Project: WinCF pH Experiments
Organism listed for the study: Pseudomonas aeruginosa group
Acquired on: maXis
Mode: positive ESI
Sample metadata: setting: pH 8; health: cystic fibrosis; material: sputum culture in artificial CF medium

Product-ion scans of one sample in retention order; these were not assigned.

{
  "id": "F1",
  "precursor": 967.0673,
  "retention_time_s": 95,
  "peaks": [[171.064,16],[198.084,16],[200.036,14],[249.070,12],[305.239,10],[653.238,18],[670.770,9],[679.939,9],[795.812,9],[830.964,7],[859.046,9],[922.012,100],[923.006,10],[923.990,16]]
}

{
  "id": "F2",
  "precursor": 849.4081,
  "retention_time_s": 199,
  "peaks": [[81.033,13],[244.809,14],[276.885,13],[343.165,14],[348.167,30],[369.196,13],[385.689,14],[440.858,14],[502.254,43],[555.686,16],[561.243,14],[651.851,13],[750.286,13],[849.407,100]]
}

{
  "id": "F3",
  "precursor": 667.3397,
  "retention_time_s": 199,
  "peaks": [[129.101,13],[173.129,14],[213.084,15],[230.112,100],[231.117,17],[297.154,48],[298.158,21],[325.148,38],[326.153,23],[333.117,14],[438.249,16],[554.726,11],[615.364,11],[665.305,21]]
}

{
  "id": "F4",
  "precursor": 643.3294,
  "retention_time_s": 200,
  "peaks": [[84.083,14],[171.112,21],[209.106,14],[217.079,13],[229.155,100],[230.158,20],[286.139,33],[302.096,23],[342.135,15],[352.148,15],[387.188,22],[410.703,13],[415.182,15],[416.181,18]]
}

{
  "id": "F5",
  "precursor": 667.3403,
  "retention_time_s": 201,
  "peaks": [[115.093,16],[129.101,17],[130.092,15],[186.079,17],[203.101,27],[213.087,34],[230.113,100],[297.154,37],[297.221,19],[325.150,47],[326.160,24],[374.943,16],[410.235,22],[665.307,19]]
}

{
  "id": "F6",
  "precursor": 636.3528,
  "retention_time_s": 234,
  "peaks": [[84.049,21],[215.138,22],[229.119,41],[265.112,34],[293.116,25],[313.021,21],[342.206,27],[358.158,100],[359.163,21],[435.685,23],[442.721,25],[443.243,23],[471.249,34],[636.356,44]]
}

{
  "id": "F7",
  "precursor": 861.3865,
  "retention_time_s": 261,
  "peaks": [[291.074,14],[525.000,18],[597.085,17],[617.096,12],[687.716,14],[725.723,15],[787.021,16],[807.954,17],[851.878,14],[857.422,20],[859.321,14],[859.613,18],[859.855,25],[861.389,100]]
}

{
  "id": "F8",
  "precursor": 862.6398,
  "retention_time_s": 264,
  "peaks": [[574.302,35],[843.381,40],[844.109,36],[853.618,34],[854.443,34],[856.507,33],[856.844,39],[857.607,39],[859.133,35],[859.605,38],[859.849,42],[860.444,48],[860.888,100],[861.135,97]]
}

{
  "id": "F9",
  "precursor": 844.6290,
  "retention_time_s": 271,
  "peaks": [[139.024,35],[181.081,34],[189.033,36],[575.007,31],[618.811,38],[725.257,38],[732.222,33],[789.214,32],[814.600,35],[816.081,32],[833.091,34],[842.625,33],[843.125,100],[844.622,48]]
}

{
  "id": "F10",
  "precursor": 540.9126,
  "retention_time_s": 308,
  "peaks": [[120.081,17],[153.000,33],[200.955,18],[210.064,36],[211.072,18],[352.948,77],[353.954,21],[354.946,100],[379.031,38],[381.031,81],[382.033,22],[459.948,18],[538.916,21],[540.909,64]]
}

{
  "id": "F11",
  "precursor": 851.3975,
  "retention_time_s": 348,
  "peaks": [[253.133,14],[269.027,12],[372.246,11],[417.223,11],[433.171,14],[437.192,100],[438.194,39],[438.812,13],[507.284,21],[556.699,11],[579.521,17],[623.284,12],[738.286,11],[808.000,21]]
}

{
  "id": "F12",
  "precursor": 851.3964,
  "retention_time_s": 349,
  "peaks": [[119.088,11],[120.077,12],[158.965,11],[227.103,13],[263.158,12],[303.148,14],[416.221,11],[437.191,100],[438.201,28],[439.193,12],[515.108,14],[597.060,12],[807.996,12],[817.695,12]]
}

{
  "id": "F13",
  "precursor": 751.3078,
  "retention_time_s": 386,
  "peaks": [[163.069,6],[178.004,5],[184.073,10],[313.277,9],[337.106,100],[338.106,20],[339.272,7],[352.287,5],[362.172,6],[437.193,100],[438.196,38],[439.199,8],[454.297,6],[552.833,5]]
}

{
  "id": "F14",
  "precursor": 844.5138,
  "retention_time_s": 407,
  "peaks": [[104.107,19],[120.088,8],[184.073,22],[341.297,7],[459.243,25],[460.258,6],[496.347,6],[518.321,100],[518.453,10],[519.325,38],[544.336,15],[658.599,7],[662.628,13],[842.523,7]]
}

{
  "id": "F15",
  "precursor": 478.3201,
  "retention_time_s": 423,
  "peaks": [[98.095,16],[103.087,14],[109.104,13],[111.113,13],[131.085,13],[153.090,14],[195.121,14],[261.176,13],[310.313,19],[340.288,19],[341.301,28],[434.257,25],[449.322,15],[478.322,100]]
}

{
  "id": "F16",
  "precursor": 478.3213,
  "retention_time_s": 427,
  "peaks": [[118.083,11],[120.011,13],[123.112,10],[124.999,12],[135.114,12],[197.087,12],[237.086,13],[310.318,10],[324.327,10],[339.290,10],[341.305,70],[344.101,11],[434.265,15],[478.320,100]]
}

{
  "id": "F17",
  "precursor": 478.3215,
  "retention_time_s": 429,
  "peaks": [[83.059,12],[96.086,13],[103.075,12],[157.098,11],[209.122,11],[216.058,11],[229.213,11],[246.957,11],[285.275,16],[301.168,11],[309.172,10],[339.285,13],[341.304,100],[478.319,92]]
}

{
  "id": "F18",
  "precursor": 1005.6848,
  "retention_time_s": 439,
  "peaks": [[104.107,8],[184.071,17],[341.300,8],[342.307,5],[343.314,5],[464.316,8],[482.324,45],[483.322,12],[524.370,100],[524.453,7],[525.372,53],[526.287,7],[526.375,7],[527.289,6]]
}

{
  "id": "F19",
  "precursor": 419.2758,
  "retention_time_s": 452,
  "peaks": [[83.048,11],[105.854,11],[115.085,10],[129.020,10],[142.060,9],[149.022,11],[165.139,8],[184.069,16],[194.187,9],[263.271,9],[279.121,9],[292.293,10],[333.167,12],[419.279,100]]
}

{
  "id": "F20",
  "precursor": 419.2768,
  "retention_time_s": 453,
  "peaks": [[108.083,13],[112.048,15],[118.087,10],[119.089,10],[131.085,9],[146.984,9],[184.072,17],[188.130,10],[227.187,11],[247.167,9],[265.267,9],[287.973,13],[293.134,15],[419.276,100]]
}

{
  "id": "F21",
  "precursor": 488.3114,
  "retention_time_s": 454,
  "peaks": [[124.999,23],[140.074,22],[147.122,25],[176.987,26],[177.035,22],[213.149,22],[219.072,20],[281.133,23],[367.323,24],[429.272,27],[443.208,20],[445.273,81],[447.285,100],[448.293,29]]
}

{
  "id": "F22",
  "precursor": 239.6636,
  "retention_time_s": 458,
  "peaks": [[96.084,11],[129.056,30],[136.066,12],[137.070,12],[151.087,20],[155.116,12],[164.096,12],[167.077,12],[181.085,19],[190.102,13],[196.105,17],[204.118,54],[218.134,100],[229.093,11]]
}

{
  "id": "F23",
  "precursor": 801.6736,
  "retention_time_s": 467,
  "peaks": [[184.073,100],[186.083,6],[205.089,6],[252.270,6],[264.268,14],[463.246,6],[602.588,11],[603.601,9],[604.605,7],[620.600,19],[621.603,8],[659.587,6],[661.619,9],[783.657,8]]
}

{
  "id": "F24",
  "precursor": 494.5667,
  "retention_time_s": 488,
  "peaks": [[106.863,7],[109.108,8],[110.099,8],[121.026,8],[140.067,8],[173.103,7],[184.077,17],[196.106,7],[242.288,7],[331.223,8],[362.305,8],[374.244,8],[463.360,7],[494.563,100]]
}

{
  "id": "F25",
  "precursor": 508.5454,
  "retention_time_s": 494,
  "peaks": [[148.080,9],[161.100,9],[173.135,10],[184.070,9],[204.091,10],[225.142,10],[240.111,10],[256.263,13],[369.338,12],[451.332,13],[467.395,8],[492.540,13],[502.514,8],[508.543,100]]
}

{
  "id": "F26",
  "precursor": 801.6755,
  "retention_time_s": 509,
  "peaks": [[125.000,5],[142.947,4],[184.073,100],[185.072,4],[247.243,5],[264.269,15],[265.273,8],[266.273,6],[282.279,6],[590.586,6],[602.589,15],[603.591,10],[620.595,12],[782.643,10]]
}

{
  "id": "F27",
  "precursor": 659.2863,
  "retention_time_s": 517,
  "peaks": [[107.048,24],[163.109,25],[264.269,42],[267.126,62],[268.127,23],[323.185,96],[324.183,22],[377.082,21],[379.252,27],[415.176,54],[520.507,40],[527.301,45],[583.247,33],[659.286,100]]
}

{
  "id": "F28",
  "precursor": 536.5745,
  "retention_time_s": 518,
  "peaks": [[104.105,10],[116.104,9],[122.140,9],[126.055,11],[163.152,9],[252.269,9],[264.266,64],[266.263,10],[282.274,13],[284.292,14],[397.367,24],[437.327,10],[477.344,10],[536.576,100]]
}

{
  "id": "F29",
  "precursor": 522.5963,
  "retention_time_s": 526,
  "peaks": [[79.052,7],[98.979,7],[119.044,8],[184.074,13],[198.221,9],[264.268,12],[270.316,13],[271.292,7],[286.323,7],[426.418,7],[431.238,7],[494.260,8],[519.360,8],[522.596,100]]
}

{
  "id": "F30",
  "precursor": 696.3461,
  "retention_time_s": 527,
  "peaks": [[132.082,5],[184.072,24],[185.078,8],[330.760,5],[337.021,8],[525.187,6],[552.526,5],[581.244,51],[582.244,26],[583.248,7],[637.304,49],[638.304,10],[659.287,100],[660.290,11]]
}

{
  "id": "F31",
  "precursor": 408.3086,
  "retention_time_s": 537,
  "peaks": [[94.025,49],[99.082,32],[124.085,50],[133.100,47],[164.099,29],[182.086,32],[184.072,100],[214.250,31],[217.111,36],[221.179,49],[248.163,32],[250.180,59],[264.268,73],[395.009,36]]
}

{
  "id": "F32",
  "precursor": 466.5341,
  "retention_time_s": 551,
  "peaks": [[73.055,3],[149.020,6],[149.132,5],[169.123,4],[178.039,3],[184.073,4],[212.227,3],[214.273,3],[228.230,3],[234.127,3],[322.051,3],[351.977,3],[450.496,3],[466.533,100]]
}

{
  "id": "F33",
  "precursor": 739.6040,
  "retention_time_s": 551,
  "peaks": [[125.004,5],[184.073,61],[185.078,11],[313.268,5],[377.268,5],[379.286,8],[381.297,100],[382.300,21],[383.298,7],[599.502,8],[603.534,6],[681.472,7],[682.482,7],[683.493,9]]
}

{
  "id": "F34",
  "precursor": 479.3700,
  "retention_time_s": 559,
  "peaks": [[111.988,60],[118.085,82],[140.083,61],[226.250,63],[254.283,69],[259.261,71],[270.258,64],[282.322,58],[387.338,67],[417.349,59],[419.355,99],[464.370,68],[464.520,100],[479.369,96]]
}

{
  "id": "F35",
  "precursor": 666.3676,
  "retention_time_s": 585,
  "peaks": [[176.026,14],[223.048,15],[264.270,51],[271.210,15],[279.109,27],[282.279,31],[335.178,21],[433.159,14],[509.183,18],[523.478,15],[524.473,22],[621.304,100],[622.316,29],[623.313,17]]
}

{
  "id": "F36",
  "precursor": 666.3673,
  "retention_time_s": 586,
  "peaks": [[184.070,26],[252.267,23],[264.269,33],[265.270,37],[271.205,35],[279.112,29],[367.316,24],[509.184,86],[510.186,34],[523.466,27],[524.474,28],[565.249,37],[621.316,100],[622.316,42]]
}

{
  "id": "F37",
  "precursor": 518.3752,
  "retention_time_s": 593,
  "peaks": [[79.062,31],[249.070,28],[254.247,63],[270.311,36],[305.128,58],[361.194,100],[362.193,38],[392.264,30],[417.254,94],[418.259,51],[459.346,29],[515.540,31],[516.372,38],[516.436,29]]
}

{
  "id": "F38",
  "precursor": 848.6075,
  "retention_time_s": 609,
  "peaks": [[86.060,6],[162.103,5],[184.073,100],[186.076,10],[250.246,14],[255.227,5],[264.267,8],[265.272,5],[506.491,19],[507.497,10],[575.504,5],[661.611,7],[662.609,6],[830.596,6]]
}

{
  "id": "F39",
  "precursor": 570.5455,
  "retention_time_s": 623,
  "peaks": [[85.116,23],[108.886,17],[121.098,21],[132.102,30],[155.124,21],[185.128,18],[208.999,21],[227.082,18],[252.274,28],[311.295,100],[312.297,57],[312.329,20],[568.584,24],[570.544,18]]
}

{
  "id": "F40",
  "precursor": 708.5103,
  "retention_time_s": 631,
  "peaks": [[184.073,100],[185.074,13],[495.266,14],[551.328,35],[552.329,16],[564.498,10],[607.391,47],[607.478,9],[608.395,25],[663.455,31],[664.458,28],[665.455,18],[705.501,9],[708.516,13]]
}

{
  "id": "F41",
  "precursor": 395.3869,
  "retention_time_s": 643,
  "peaks": [[81.069,77],[86.106,47],[91.052,46],[95.084,100],[134.097,77],[147.083,61],[147.117,49],[163.147,56],[184.100,48],[253.127,62],[295.163,49],[338.336,80],[349.045,49],[381.360,47]]
}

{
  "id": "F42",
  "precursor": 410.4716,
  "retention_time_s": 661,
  "peaks": [[97.098,15],[109.098,13],[135.116,14],[177.128,13],[178.169,16],[184.073,25],[187.106,14],[215.256,15],[249.221,15],[259.207,13],[260.011,14],[275.241,14],[329.264,15],[410.471,100]]
}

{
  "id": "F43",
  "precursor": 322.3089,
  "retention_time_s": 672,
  "peaks": [[81.067,14],[85.029,14],[97.068,14],[99.060,15],[121.103,13],[123.084,15],[124.999,13],[126.092,13],[163.132,14],[212.114,15],[289.216,13],[291.190,16],[320.158,16],[322.311,100]]
}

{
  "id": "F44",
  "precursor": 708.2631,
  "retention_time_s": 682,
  "peaks": [[184.073,23],[291.231,8],[563.521,7],[565.547,8],[663.442,18],[664.451,10],[667.238,100],[668.242,40],[669.234,47],[670.241,18],[685.255,7],[687.250,7],[705.547,6],[708.264,61]]
}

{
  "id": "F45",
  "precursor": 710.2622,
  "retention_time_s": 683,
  "peaks": [[118.085,6],[184.073,5],[417.130,6],[651.205,7],[653.197,5],[667.238,100],[668.239,51],[669.236,61],[670.240,17],[671.226,7],[685.246,8],[686.256,4],[708.261,7],[710.258,5]]
}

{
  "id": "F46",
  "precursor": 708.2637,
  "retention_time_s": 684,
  "peaks": [[164.009,4],[184.075,13],[551.324,6],[651.204,7],[653.200,4],[667.238,100],[668.241,40],[669.234,68],[670.238,11],[671.214,6],[685.250,4],[686.260,6],[687.245,7],[708.259,10]]
}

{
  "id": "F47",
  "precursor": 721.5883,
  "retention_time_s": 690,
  "peaks": [[97.078,10],[97.102,9],[105.077,8],[109.077,9],[184.073,100],[265.184,9],[279.279,13],[325.321,16],[576.510,11],[589.566,10],[679.475,13],[718.828,17],[719.814,13],[721.587,15]]
}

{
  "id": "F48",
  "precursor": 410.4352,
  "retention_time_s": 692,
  "peaks": [[80.075,44],[86.094,49],[139.080,63],[149.022,72],[149.066,44],[154.170,46],[173.108,47],[184.073,47],[219.101,44],[252.270,100],[284.290,57],[285.295,74],[377.353,45],[408.416,54]]
}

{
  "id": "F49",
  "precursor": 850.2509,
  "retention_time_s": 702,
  "peaks": [[184.073,19],[223.065,22],[281.051,14],[297.083,14],[299.061,22],[355.070,100],[356.072,32],[357.069,29],[359.027,28],[371.103,60],[372.105,22],[373.098,25],[429.089,43],[445.121,21]]
}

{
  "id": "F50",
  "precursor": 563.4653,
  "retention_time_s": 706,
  "peaks": [[101.070,19],[119.090,19],[237.237,12],[252.271,18],[264.270,100],[265.273,22],[282.277,42],[282.311,15],[452.501,15],[503.440,15],[522.560,19],[523.558,12],[561.414,16],[563.464,28]]
}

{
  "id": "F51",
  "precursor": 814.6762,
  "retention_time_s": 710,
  "peaks": [[184.072,100],[264.267,36],[265.272,16],[355.068,8],[356.066,13],[370.370,9],[518.408,8],[544.420,8],[616.601,18],[617.594,15],[618.608,8],[634.618,9],[675.629,8],[796.666,9]]
}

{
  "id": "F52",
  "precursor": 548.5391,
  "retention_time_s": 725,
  "peaks": [[81.067,42],[149.130,46],[184.070,45],[219.204,41],[233.100,43],[239.240,45],[253.277,40],[254.281,49],[264.273,100],[265.274,68],[282.316,43],[466.944,41],[489.393,46],[508.549,61]]
}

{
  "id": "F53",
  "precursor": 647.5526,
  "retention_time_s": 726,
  "peaks": [[252.266,9],[253.263,7],[264.267,100],[265.273,22],[282.281,16],[292.302,8],[368.391,10],[585.473,6],[601.471,6],[614.631,6],[620.286,6],[632.636,7],[645.550,9],[647.553,7]]
}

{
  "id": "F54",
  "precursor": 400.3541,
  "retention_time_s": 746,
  "peaks": [[106.073,11],[124.091,25],[132.102,16],[155.146,12],[212.233,15],[256.118,12],[285.277,16],[299.205,12],[375.179,13],[381.194,14],[382.320,15],[385.333,19],[398.429,14],[400.355,100]]
}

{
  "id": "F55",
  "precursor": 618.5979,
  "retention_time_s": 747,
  "peaks": [[95.083,18],[101.075,19],[121.068,19],[152.094,18],[156.991,18],[179.179,17],[236.237,43],[264.269,57],[271.232,18],[336.337,23],[615.615,18],[616.530,19],[616.598,23],[618.590,100]]
}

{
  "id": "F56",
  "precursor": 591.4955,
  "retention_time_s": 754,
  "peaks": [[252.266,11],[264.269,100],[282.280,23],[283.275,10],[292.303,10],[309.294,11],[477.284,10],[480.512,17],[523.271,10],[529.460,10],[531.468,12],[589.440,10],[589.470,17],[591.494,16]]
}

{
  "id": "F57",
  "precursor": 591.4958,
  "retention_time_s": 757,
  "peaks": [[90.980,9],[96.082,9],[110.072,9],[224.284,9],[264.267,100],[265.278,10],[282.279,10],[284.302,10],[310.310,13],[480.510,13],[481.515,10],[529.449,9],[589.478,11],[591.494,26]]
}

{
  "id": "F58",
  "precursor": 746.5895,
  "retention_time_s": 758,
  "peaks": [[72.931,8],[129.056,10],[165.092,8],[166.098,8],[184.073,100],[185.077,15],[205.112,8],[221.234,8],[225.139,9],[273.092,9],[482.533,8],[603.533,12],[605.548,17],[606.556,10]]
}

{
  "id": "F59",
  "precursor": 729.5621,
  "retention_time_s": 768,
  "peaks": [[117.056,21],[124.088,30],[167.148,20],[184.074,100],[294.312,24],[307.299,34],[308.355,22],[337.275,32],[339.287,71],[340.293,23],[471.478,20],[547.471,29],[589.551,21],[591.563,21]]
}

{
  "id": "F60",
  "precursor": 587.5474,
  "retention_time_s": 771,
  "peaks": [[95.091,18],[97.100,17],[125.068,17],[247.170,18],[305.294,17],[306.279,100],[308.294,58],[309.297,34],[310.311,26],[323.305,19],[469.438,18],[541.376,17],[585.537,26],[587.553,33]]
}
